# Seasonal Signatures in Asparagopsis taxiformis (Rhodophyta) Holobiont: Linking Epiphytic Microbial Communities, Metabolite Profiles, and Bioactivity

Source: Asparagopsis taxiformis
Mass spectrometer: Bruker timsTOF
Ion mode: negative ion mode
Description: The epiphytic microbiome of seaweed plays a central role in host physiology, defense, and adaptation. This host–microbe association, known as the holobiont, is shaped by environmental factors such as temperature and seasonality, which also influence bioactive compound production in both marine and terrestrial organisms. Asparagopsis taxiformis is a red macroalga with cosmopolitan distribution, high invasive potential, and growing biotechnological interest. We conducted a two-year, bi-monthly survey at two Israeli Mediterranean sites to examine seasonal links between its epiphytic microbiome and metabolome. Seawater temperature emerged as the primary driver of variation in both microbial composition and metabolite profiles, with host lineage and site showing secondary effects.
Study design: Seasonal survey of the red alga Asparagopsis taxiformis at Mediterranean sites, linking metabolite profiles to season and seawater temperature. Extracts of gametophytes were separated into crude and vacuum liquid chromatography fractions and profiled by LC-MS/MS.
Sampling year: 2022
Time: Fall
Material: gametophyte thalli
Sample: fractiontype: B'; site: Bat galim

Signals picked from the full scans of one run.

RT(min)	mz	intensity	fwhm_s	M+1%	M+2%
8.43	385.742	2.9e3	5	-	-
8.43	184.864	2.9e3	60	-	-
8.43	904.223	2.6e3	5	-	-
8.43	826.865	1.9e3	15	-	-
8.43	752.940	1.5e3	8	-	-
8.45	210.888	2.7e3	8	-	-
8.45	535.212	1.6e3	43	-	-
8.47	320.896	3.5e3	10	-	-
8.47	1000.763	2.4e3	12	-	-
8.49	575.236	2.7e3	6	-	-
8.53	794.892	3.6e3	18	-	-
8.53	301.218	3.5e3	7	-	-
8.53	158.845	3.2e3	8	-	-
8.53	288.738	3.1e3	13	-	-
8.53	162.841	3.0e3	7	-	-
8.53	760.970	2.6e3	9	-	-
8.53	848.843	2.4e3	10	-	-
8.53	343.268	2.3e3	25	-	-
8.53	134.973	2.2e3	76	-	-
8.53	246.826	2.2e3	29	-	-
8.53	465.311	2.1e3	7	-	-
8.53	824.866	2.1e3	15	-	-
8.53	303.234	1.5e3	6	-	-
8.56	312.823	2.3e3	31	-	-
8.56	242.830	2.3e3	36	-	-
8.56	780.893	1.8e3	6	-	-
8.56	700.968	1.6e3	7	-	-
8.56	365.219	1.6e3	21	-	-
8.56	136.878	1.5e3	29	-	-
8.56	186.927	1.5e3	11	-	-
8.56	642.576	1.3e3	7	-	-
8.59	334.726	1.9e3	33	-	-
8.59	100.934	1.3e3	11	-	-
8.61	469.239	2.8e3	76	-	-
8.62	331.291	2.2e3	7	-	-
8.64	156.955	1.6e3	38	-	-
8.68	507.602	3.0e3	4	-	-
8.68	513.596	2.3e3	4	-	-
8.69	802.895	3.4e3	19	-	-
8.69	914.812	2.1e3	18	-	-
8.69	892.834	1.6e3	7	-	-
8.71	912.816	2.4e3	23	-	-
8.73	770.887	3.4e3	6	-	-
8.73	772.885	2.9e3	5	-	-
8.73	816.836	2.4e3	5	-	-
8.73	489.269	2.0e3	80	-	-
8.73	814.836	1.7e3	5	-	-
8.73	736.908	1.7e3	5	-	-
8.73	246.826	1.3e3	50	-	-
8.77	796.906	1.8e3	14	-	-
8.77	798.904	1.8e3	15	-	-
8.79	641.040	1.7e3	5	-	-
8.84	334.727	2.3e3	10	-	-
8.84	368.317	1.8e3	7	-	-
8.84	414.324	1.7e3	7	-	-
8.87	332.729	2.4e3	13	-	-
8.94	810.869	3.6e3	10	-	-
8.94	808.871	3.6e3	11	-	-
8.94	766.923	3.6e3	14	-	-
8.94	309.069	3.3e3	10	-	-
8.94	307.071	2.7e3	10	-	-
8.94	791.940	2.3e3	11	-	-
8.94	254.216	2.0e3	6	-	-
8.94	802.913	1.7e3	13	-	-
8.96	254.250	1.3e3	11	-	-
8.99	337.237	3.5e3	5	-	-
8.99	729.626	2.3e3	5	-	-
8.99	663.506	2.2e3	5	-	-
8.99	118.927	1.6e3	19	-	-
9.01	877.842	1.4e3	15	-	-
9.01	411.259	1.3e3	32	-	-
9.03	471.349	2.4e3	10	-	-
9.03	411.170	1.5e3	14	-	-
9.03	488.258	1.4e3	8	-	-
9.06	367.163	1.3e3	11	-	-
9.08	465.225	2.8e3	61	-	-
9.08	355.323	1.8e3	8	-	-
9.08	369.281	1.8e3	54	-	-
9.10	356.061	3.1e3	23	-	-
9.10	475.254	1.5e3	31	-	-
9.12	922.844	2.0e3	6	-	-
9.12	444.178	1.8e3	18	-	-
9.12	968.777	1.5e3	11	-	-
9.12	900.881	1.2e3	14	-	-
9.15	264.161	2.5e3	7	-	-
9.17	477.359	3.3e3	10	-	-
9.17	116.973	1.8e3	34	-	-
9.17	681.321	1.6e3	6	-	-
9.20	496.282	2.5e3	27	-	-
9.20	860.844	1.9e3	18	-	-
9.20	734.930	1.9e3	13	-	-
9.20	262.838	1.3e3	15	-	-
9.23	611.544	2.8e3	9	-	-
9.23	332.296	1.5e3	9	-	-
9.23	814.856	1.5e3	19	-	-
9.23	260.841	1.2e3	15	-	-
9.26	186.927	3.6e3	30	-	-
9.26	928.792	3.3e3	12	-	-
9.26	476.276	3.0e3	23	-	-
9.26	810.885	2.9e3	7	-	-
